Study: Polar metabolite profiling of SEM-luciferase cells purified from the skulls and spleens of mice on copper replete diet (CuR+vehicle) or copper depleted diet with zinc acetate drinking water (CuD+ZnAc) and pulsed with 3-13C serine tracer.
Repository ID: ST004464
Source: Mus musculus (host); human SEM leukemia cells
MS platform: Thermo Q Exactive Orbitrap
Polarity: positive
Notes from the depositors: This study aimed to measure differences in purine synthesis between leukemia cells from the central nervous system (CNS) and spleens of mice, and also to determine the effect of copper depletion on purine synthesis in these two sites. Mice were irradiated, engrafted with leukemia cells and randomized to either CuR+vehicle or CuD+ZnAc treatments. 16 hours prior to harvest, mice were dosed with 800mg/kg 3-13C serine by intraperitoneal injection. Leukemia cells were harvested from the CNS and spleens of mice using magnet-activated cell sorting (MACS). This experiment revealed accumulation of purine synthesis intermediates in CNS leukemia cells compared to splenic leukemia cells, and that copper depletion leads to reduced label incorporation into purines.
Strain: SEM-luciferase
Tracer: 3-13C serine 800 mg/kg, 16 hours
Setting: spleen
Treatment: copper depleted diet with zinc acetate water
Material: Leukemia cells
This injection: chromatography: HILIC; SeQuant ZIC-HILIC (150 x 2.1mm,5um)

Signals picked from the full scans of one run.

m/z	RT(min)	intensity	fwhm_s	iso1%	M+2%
272.069	6.16	1.5e5	8	-	-
214.069	6.16	1.2e5	20	-	-
303.071	6.18	6.2e5	17	-	-
289.063	6.18	5.9e5	22	-	-
137.081	6.18	5.2e5	6	-	-
480.086	6.18	4.8e5	9	-	-
442.074	6.18	4.8e5	14	-	-
485.041	6.18	4.4e5	12	-	-
276.062	6.18	3.7e5	18	-	-
203.102	6.18	3.6e5	8	-	-
201.086	6.18	2.9e5	13	-	-
347.081	6.18	2.9e5	21	-	-
433.084	6.18	2.8e5	15	-	-
187.070	6.18	2.7e5	13	-	-
229.150	6.18	2.4e5	21	-	-
103.038	6.18	2.2e5	23	-	-
489.332	6.18	2.2e5	81	-	-
206.100	6.18	2.1e5	10	-	-
271.054	6.18	2.1e5	7	-	-
483.379	6.18	2.0e5	14	-	-
214.226	6.18	1.9e5	94	-	-
658.476	6.18	1.9e5	33	-	-
424.066	6.18	1.8e5	12	-	-
117.067	6.18	1.8e5	18	-	-
194.102	6.18	1.7e5	9	-	-
114.054	6.18	1.7e5	20	-	-
612.966	6.18	1.7e5	8	-	-
174.075	6.18	1.7e5	8	-	-
297.058	6.18	1.6e5	12	-	-
172.060	6.18	1.5e5	42	-	-
216.083	6.18	1.5e5	9	-	-
334.099	6.18	1.3e5	14	-	-
288.067	6.18	1.3e5	10	-	-
210.183	6.18	1.2e5	20	-	-
162.075	6.18	1.2e5	18	-	-
382.323	6.18	1.2e5	23	-	-
235.909	6.20	2.7e5	18	-	-
413.371	6.20	2.2e5	58	-	-
247.160	6.20	2.2e5	84	-	-
326.071	6.22	5.6e5	18	-	-
84.044	6.22	3.9e5	38	-	-
129.103	6.22	1.8e5	10	-	-
181.049	6.22	1.8e5	10	-	-
815.435	6.22	1.6e5	47	-	-
515.087	6.22	1.4e5	7	-	-
256.169	6.22	1.4e5	53	-	-
773.323	6.22	1.3e5	7	-	-
189.123	6.22	1.3e5	15	-	-
225.069	6.22	1.2e5	8	-	-
354.211	6.22	1.2e5	18	-	-
702.979	6.24	6.6e5	17	33	-
301.020	6.24	6.6e5	18	-	-
234.093	6.24	6.5e5	53	-	-
173.055	6.24	6.3e5	28	-	-
183.028	6.24	5.9e5	16	-	-
113.023	6.24	5.0e5	20	-	-
367.031	6.24	4.9e5	22	-	-
141.018	6.24	4.6e5	18	-	-
149.044	6.24	3.6e5	16	-	-
260.069	6.24	3.1e5	29	-	-
162.008	6.24	3.0e5	28	-	-
450.144	6.24	2.8e5	14	-	-
155.033	6.24	2.8e5	21	-	-
233.910	6.24	2.5e5	15	-	-
349.060	6.24	2.4e5	15	-	-
228.055	6.24	2.3e5	22	-	-
577.061	6.24	2.2e5	16	-	-
472.310	6.24	1.9e5	23	-	-
768.522	6.24	1.9e5	24	-	-
242.061	6.24	1.8e5	9	-	-
160.096	6.24	1.8e5	37	-	-
300.057	6.24	1.8e5	27	-	-
179.033	6.24	1.7e5	17	-	-
199.059	6.24	1.6e5	7	-	-
262.056	6.24	1.6e5	15	-	-
85.028	6.24	1.6e5	20	-	-
461.181	6.24	1.5e5	60	-	-
703.541	6.24	1.3e5	9	-	-
317.035	6.24	1.3e5	12	-	-
449.312	6.24	1.2e5	7	-	-
333.286	6.24	1.2e5	8	-	-
147.043	6.26	4.8e5	12	-	-
750.375	6.26	3.4e5	29	55	59
118.065	6.26	2.9e5	29	-	-
192.098	6.26	2.0e5	10	-	-
159.148	6.26	1.9e5	80	-	-
167.033	6.26	1.9e5	24	-	-
117.085	6.26	1.6e5	8	-	-
366.035	6.26	1.5e5	13	-	-
87.044	6.26	1.5e5	13	-	-
746.572	6.26	1.5e5	25	-	-
133.079	6.26	1.3e5	107	-	-
263.080	6.28	5.8e5	7	-	-
173.044	6.28	3.3e5	16	-	-
263.087	6.28	3.2e5	21	-	-
389.012	6.28	2.1e5	27	-	-
371.040	6.28	2.0e5	10	-	-
150.997	6.28	2.0e5	8	-	-
245.071	6.28	1.7e5	10	-	-
336.151	6.28	1.4e5	20	-	-
109.101	6.28	1.2e5	31	-	-
142.095	6.30	6.7e5	13	-	-
171.074	6.30	5.9e5	12	-	-
547.093	6.30	5.5e5	13	-	-
173.081	6.30	5.3e5	16	-	-
144.096	6.30	5.1e5	14	-	-
119.049	6.30	4.4e5	16	-	-
287.053	6.30	4.1e5	17	-	-
499.037	6.30	4.0e5	15	-	-
309.126	6.30	3.6e5	23	-	-
267.040	6.30	3.4e5	14	-	-
185.044	6.30	3.1e5	17	-	-
569.075	6.30	3.0e5	12	-	-
210.195	6.30	3.0e5	81	-	-
256.086	6.30	3.0e5	27	-	-
782.537	6.30	2.6e5	31	-	-
129.064	6.30	2.5e5	20	-	-
290.259	6.30	2.4e5	104	-	-
194.112	6.30	2.2e5	13	-	-
318.066	6.30	1.8e5	32	-	-
138.076	6.30	1.8e5	49	-	-
201.050	6.30	1.6e5	14	-	-
244.148	6.30	1.5e5	13	-	-
263.183	6.30	1.5e5	16	-	-
282.123	6.30	1.5e5	15	-	-
129.091	6.30	1.5e5	12	-	-
203.061	6.30	1.5e5	57	-	-
320.053	6.30	1.4e5	12	-	-
632.936	6.30	1.4e5	12	-	-
199.143	6.30	1.3e5	24	-	-
343.243	6.30	1.2e5	18	-	-
808.553	6.30	1.2e5	7	-	-
234.144	6.30	1.1e5	8	-	-
723.480	6.32	2.8e5	93	-	-
453.148	6.32	2.5e5	8	-	-
328.096	6.32	2.0e5	77	-	-
156.149	6.34	3.1e5	82	-	-
228.228	6.34	1.2e5	8	-	-
498.053	6.36	1.8e5	13	-	-
128.953	6.38	1.3e5	28	-	-
356.263	6.38	1.3e5	38	-	-
156.074	6.39	7.0e5	5	-	-
286.239	6.39	6.7e5	82	-	-
428.360	6.39	5.9e5	83	28	-
239.144	6.39	5.5e5	89	-	-
125.070	6.39	5.3e5	17	-	-
171.076	6.39	5.1e5	14	-	-
182.164	6.39	4.8e5	83	-	-
166.097	6.39	4.5e5	6	-	-
113.071	6.39	3.6e5	7	-	-
165.113	6.39	3.4e5	7	-	-
207.122	6.39	3.3e5	6	-	-
125.082	6.39	3.3e5	6	-	-
274.095	6.39	3.2e5	24	-	-
300.190	6.39	3.1e5	91	-	-
458.281	6.39	3.0e5	87	-	-
138.066	6.39	2.9e5	5	-	-
460.028	6.39	2.6e5	8	-	-
283.165	6.39	2.5e5	60	-	-
380.129	6.39	2.2e5	12	-	-
411.355	6.39	2.2e5	75	-	-
388.235	6.39	2.2e5	47	-	-
442.338	6.39	2.2e5	80	-	-
161.091	6.39	2.2e5	12	-	-
95.060	6.39	2.1e5	10	-	-
115.050	6.39	1.9e5	17	-	-
192.086	6.39	1.7e5	15	-	-
266.165	6.39	1.6e5	57	-	-
158.117	6.39	1.6e5	50	-	-
127.050	6.39	1.5e5	10	-	-
200.127	6.39	1.5e5	65	-	-
796.510	6.39	1.3e5	22	-	-
230.135	6.39	1.2e5	6	-	-
98.071	6.41	5.9e5	5	-	-
195.122	6.41	4.9e5	91	-	-
85.076	6.41	3.9e5	8	-	-
146.081	6.41	3.6e5	18	-	-
329.034	6.41	3.3e5	15	-	-
426.346	6.41	3.0e5	84	-	-
197.137	6.41	2.2e5	25	-	-
198.075	6.41	1.3e5	20	-	-
96.080	6.41	1.3e5	37	-	-
190.034	6.41	1.3e5	22	-	-
124.039	6.41	1.2e5	10	-	-
191.163	6.41	1.1e5	9	-	-
243.044	6.45	3.1e5	22	-	-
242.059	6.47	1.2e5	12	-	-
708.482	6.49	3.4e5	72	-	-
316.050	6.49	2.8e5	55	-	-
150.075	6.49	1.9e5	28	-	-
208.101	6.49	1.4e5	7	-	-
368.080	6.49	1.4e5	12	-	-
789.588	6.49	1.3e5	23	-	-
272.067	6.49	8.9e4	13	-	-
173.091	6.51	1.9e5	31	-	-
369.022	6.51	1.7e5	22	-	-
473.236	6.51	1.5e5	34	-	-
144.101	6.51	1.4e5	39	-	-
448.338	6.51	1.1e5	10	-	-
288.218	6.53	1.1e5	24	-	-
289.239	6.53	1.1e5	16	-	-
762.563	6.53	1.1e5	7	-	-
519.227	6.53	9.0e4	13	-	-
294.072	6.55	6.5e5	77	-	-
162.106	6.55	1.4e5	14	-	-
233.061	6.55	1.2e5	13	-	-
156.987	6.55	1.2e5	9	-	-
244.148	6.55	1.1e5	12	-	-
446.360	6.55	1.0e5	20	-	-
408.286	6.55	9.7e4	9	-	-
385.055	6.57	4.1e5	30	-	-
385.110	6.57	3.5e5	17	-	-
461.332	6.57	2.9e5	76	-	-
438.196	6.57	2.8e5	82	-	-
257.021	6.57	1.4e5	15	-	-
247.082	6.57	1.3e5	30	-	-
282.123	6.57	1.3e5	53	-	-
324.276	6.57	1.2e5	21	-	-
814.902	6.57	1.2e5	8	-	-
312.264	6.57	9.8e4	8	-	-
290.231	6.59	9.7e4	9	-	-
345.065	6.61	2.9e5	31	-	-
251.982	6.61	1.5e5	29	-	-
768.521	6.61	1.3e5	6	-	-
350.289	6.61	1.2e5	9	-	-
237.013	6.61	1.2e5	9	-	-
333.286	6.61	1.1e5	31	-	-
144.987	6.61	1.1e5	14	-	-
125.107	6.61	1.0e5	9	-	-
173.132	6.61	9.5e4	10	-	-
174.997	6.63	3.2e5	62	-	-
210.183	6.63	9.7e4	9	-	-
429.264	6.65	2.9e5	62	-	-
207.016	6.65	2.1e5	74	-	-
597.937	6.65	1.9e5	19	-	-
178.158	6.65	1.4e5	51	-	-
449.312	6.65	1.4e5	13	-	-
302.232	6.66	3.9e5	81	-	-
254.102	6.66	1.8e5	73	-	-
329.047	6.66	1.8e5	10	-	-
750.527	6.66	1.0e5	15	-	-
443.279	6.68	2.9e5	61	-	-
444.283	6.68	2.5e5	69	-	-
277.031	6.68	1.6e5	27	-	-
156.987	6.68	1.2e5	6	-	-
228.228	6.68	1.0e5	23	-	-
261.061	6.68	9.9e4	13	-	-
367.075	6.70	6.6e5	60	-	-
164.066	6.70	3.4e5	59	-	-
236.993	6.70	2.9e5	42	-	-
151.029	6.70	1.6e5	27	-	-
157.133	6.70	1.5e5	82	-	-
415.367	6.70	1.1e5	19	-	-
380.100	6.72	1.4e5	20	-	-
95.060	6.72	1.2e5	8	-	-
123.080	6.72	1.0e5	9	-	-
145.099	6.74	3.0e5	12	-	-
187.180	6.74	1.1e5	31	-	-
176.139	6.76	6.8e5	70	-	-
191.102	6.76	6.1e5	21	-	-
136.086	6.76	5.8e5	5	-	-
214.069	6.76	5.3e5	19	-	-
154.097	6.76	4.8e5	5	-	-
122.071	6.76	4.2e5	10	-	-
110.071	6.76	3.8e5	5	-	-
115.086	6.76	3.6e5	14	-	-
85.076	6.76	3.5e5	10	-	-
163.097	6.76	3.1e5	5	-	-
127.086	6.76	2.5e5	6	-	-
101.107	6.76	2.3e5	29	-	-
126.066	6.76	2.2e5	13	-	-
125.082	6.76	2.2e5	28	-	-
255.003	6.76	1.9e5	61	-	-
155.081	6.76	1.5e5	8	-	-
126.054	6.76	1.4e5	15	-	-
115.050	6.76	1.3e5	21	-	-
133.079	6.76	1.2e5	27	-	-
159.076	6.76	1.2e5	14	-	-
118.090	6.76	1.1e5	20	-	-
225.045	6.76	1.1e5	7	-	-
326.994	6.76	9.9e4	8	-	-
224.125	6.76	9.8e4	15	-	-
185.055	6.80	2.3e5	20	-	-
187.070	6.80	1.8e5	22	-	-
631.953	6.80	1.4e5	19	-	-
382.323	6.80	1.3e5	24	-	-
167.044	6.80	1.3e5	22	-	-
158.080	6.80	1.1e5	24	-	-
393.083	6.80	1.1e5	12	-	-
142.049	6.80	9.4e4	12	-	-
810.102	6.82	1.4e5	15	-	-
218.984	6.82	1.3e5	17	-	-
709.931	6.82	1.3e5	12	-	-
154.043	6.82	1.2e5	13	-	-
366.281	6.84	1.2e5	28	-	-
230.171	6.84	1.1e5	51	-	-
217.067	6.84	1.1e5	22	-	-
457.295	6.86	1.4e5	46	-	-
426.102	6.86	1.2e5	17	-	-
120.044	6.86	1.1e5	29	-	-
152.034	6.86	1.1e5	9	-	-
118.090	6.86	1.1e5	12	-	-
150.058	6.86	1.1e5	16	-	-
233.061	6.86	1.0e5	7	-	-
431.359	6.88	4.8e5	74	-	-
304.990	6.88	4.0e5	18	-	-
483.024	6.88	4.0e5	23	-	-
687.949	6.88	2.5e5	30	-	-
192.040	6.88	2.2e5	25	-	-
123.040	6.88	2.1e5	61	-	-
192.057	6.88	1.6e5	17	-	-
250.172	6.88	1.5e5	49	-	-
299.150	6.88	1.4e5	10	-	-
356.151	6.88	1.3e5	25	-	-
138.048	6.88	1.2e5	16	-	-
324.276	6.88	1.1e5	12	-	-
269.032	6.90	6.7e5	25	-	-
211.017	6.90	2.9e5	23	-	-
273.246	6.90	2.7e5	75	-	-
746.572	6.90	1.4e5	25	-	-
505.005	6.90	1.3e5	10	-	-
113.023	6.90	1.2e5	20	-	-
191.164	6.90	1.2e5	15	-	-
256.148	6.90	1.1e5	10	-	-
399.372	6.90	1.1e5	10	-	-
190.070	6.90	9.6e4	10	-	-
287.243	6.90	9.2e4	9	-	-
97.076	6.92	5.6e5	7	-	-
354.067	6.92	4.7e5	5	-	-
359.023	6.92	2.7e5	7	-	-
326.075	6.92	2.3e5	20	-	-
366.958	6.92	1.9e5	16	-	-
126.066	6.92	1.8e5	7	-	-
148.982	6.92	1.4e5	13	-	-
224.974	6.92	1.4e5	13	-	-
186.148	6.92	1.3e5	49	-	-
244.148	6.92	1.1e5	32	-	-
219.094	6.92	1.1e5	13	-	-
194.054	6.93	3.9e5	24	-	-
237.191	6.93	1.9e5	72	-	-
370.149	6.93	1.9e5	61	-	-
321.995	6.93	1.7e5	18	-	-
320.987	6.93	1.5e5	8	-	-
428.115	6.93	1.3e5	13	-	-
106.086	6.93	1.2e5	34	-	-
234.144	6.93	1.2e5	35	-	-
171.039	6.93	9.0e4	10	-	-
324.994	6.95	5.9e5	17	-	-
145.099	6.95	2.1e5	5	-	-
235.100	6.95	1.5e5	8	-	-
222.109	6.95	1.5e5	43	-	-
180.086	6.95	1.4e5	16	-	-
193.046	6.95	1.3e5	7	-	-
131.085	6.95	1.1e5	16	-	-
231.045	6.97	2.5e5	16	-	-
169.169	6.97	1.9e5	118	-	-
382.324	6.97	1.3e5	16	-	-
350.289	6.97	1.3e5	24	-	-
330.250	6.99	1.2e5	25	-	-
324.203	6.99	1.2e5	46	-	-
271.035	7.01	5.1e5	32	-	-
145.099	7.01	1.9e5	7	-	-
650.434	7.01	1.6e5	49	-	-
406.110	7.01	1.1e5	12	-	-
173.020	7.03	9.3e4	6	-	-
435.194	7.05	2.4e5	87	-	-
248.071	7.05	1.2e5	32	-	-
789.587	7.05	9.1e4	14	-	-
156.080	7.07	1.8e5	55	-	-
247.082	7.07	1.3e5	25	-	-
228.228	7.07	1.2e5	13	-	-
118.090	7.07	1.0e5	7	-	-
215.064	7.07	9.2e4	5	-	-
144.101	7.07	9.2e4	9	-	-
130.122	7.09	1.1e5	8	-	-
200.183	7.09	9.5e4	12	-	-
415.367	7.09	9.4e4	10	-	-
214.142	7.09	9.1e4	15	-	-
154.097	7.11	2.8e5	8	-	-
137.082	7.11	2.5e5	8	-	-
136.086	7.11	2.3e5	6	-	-
112.050	7.11	1.3e5	13	-	-
256.169	7.11	1.3e5	20	-	-
95.060	7.11	1.0e5	10	-	-
308.058	7.11	9.2e4	15	-	-
114.110	7.13	1.7e5	72	-	-
386.143	7.13	1.6e5	58	-	-
142.086	7.13	1.2e5	38	-	-
163.147	7.13	1.0e5	9	-	-
129.102	7.13	9.8e4	12	-	-
296.994	7.15	2.8e5	25	-	-
298.991	7.15	1.5e5	23	-	-
432.362	7.15	1.4e5	46	-	-
154.086	7.15	1.0e5	7	-	-
343.243	7.15	9.7e4	9	-	-
327.973	7.17	3.6e5	23	-	-
300.066	7.18	5.3e5	17	-	-
291.002	7.18	4.6e5	28	-	-
334.966	7.18	2.8e5	15	-	-
334.020	7.18	1.8e5	13	-	-
